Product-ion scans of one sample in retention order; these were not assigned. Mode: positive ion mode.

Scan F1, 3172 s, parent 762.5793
(187.0288 10%) (186.0130 41%) (185.0010 47%) (184.0196 100%)

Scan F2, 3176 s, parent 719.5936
(701.7307 10%) (700.7268 4%) (186.0063 6%) (184.9749 23%) (183.9732 100%)

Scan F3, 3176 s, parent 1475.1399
(941.7786 100%) (772.7584 9%) (758.7428 85%) (731.7848 3%) (717.7459 56%)

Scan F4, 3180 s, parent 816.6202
(758.7260 9%) (718.6797 12%) (675.6809 23%) (631.7361 100%) (630.8033 10%) (629.7068 10%) (605.7338 6%) (504.5363 2%) (184.0833 16%)

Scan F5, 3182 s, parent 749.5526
(731.6312 24%) (608.6671 8%) (502.4127 4%) (389.2846 86%) (388.2775 100%) (387.4190 7%) (363.2548 8%) (362.2704 29%) (361.2770 17%) (184.0040 61%)

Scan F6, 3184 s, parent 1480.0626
(1421.2639 8%) (773.7864 13%) (772.7298 10%) (760.7169 41%) (759.7078 100%) (758.7192 58%) (735.7142 12%) (722.6460 43%) (721.6837 93%) (720.6920 60%)

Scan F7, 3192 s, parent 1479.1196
(1420.2620 11%) (903.7899 6%) (773.7448 14%) (772.7401 14%) (759.6495 97%) (758.6398 93%) (735.7438 11%) (734.6789 15%) (721.6417 78%) (720.6323 100%)

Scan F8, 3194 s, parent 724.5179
(706.6741 37%) (705.6766 10%) (599.6111 6%) (366.3275 50%) (365.3297 100%) (364.3188 79%) (361.3112 23%) (360.3164 36%) (359.3179 21%) (183.9924 11%)

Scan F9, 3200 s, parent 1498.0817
(1440.3052 12%) (809.7610 55%) (808.7516 46%) (772.9413 12%) (759.8094 100%) (758.8648 88%) (741.7182 58%) (740.7574 92%) (691.8447 38%) (690.7924 38%)

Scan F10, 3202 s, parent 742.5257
(601.5110 18%) (559.4707 11%) (537.4888 11%) (331.2821 3%) (315.2801 8%) (314.2772 14%) (313.2753 9%) (185.0772 7%) (184.0732 100%) (146.9818 24%)

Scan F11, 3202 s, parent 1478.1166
(1419.1875 6%) (941.7256 5%) (903.7015 5%) (772.6815 14%) (759.2665 3%) (758.6335 100%) (734.6703 13%) (721.3360 2%) (720.6382 89%)

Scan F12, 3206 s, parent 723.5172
(360.2613 3%) (266.2828 2%) (186.0774 22%) (185.0768 32%) (184.0731 100%) (146.9820 2%) (125.0000 3%)

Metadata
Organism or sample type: Papio anubis
Mass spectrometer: LTQ Orbitrap Velos (Thermo Scientific)
Material: fetal cardiac tissue
Dataset: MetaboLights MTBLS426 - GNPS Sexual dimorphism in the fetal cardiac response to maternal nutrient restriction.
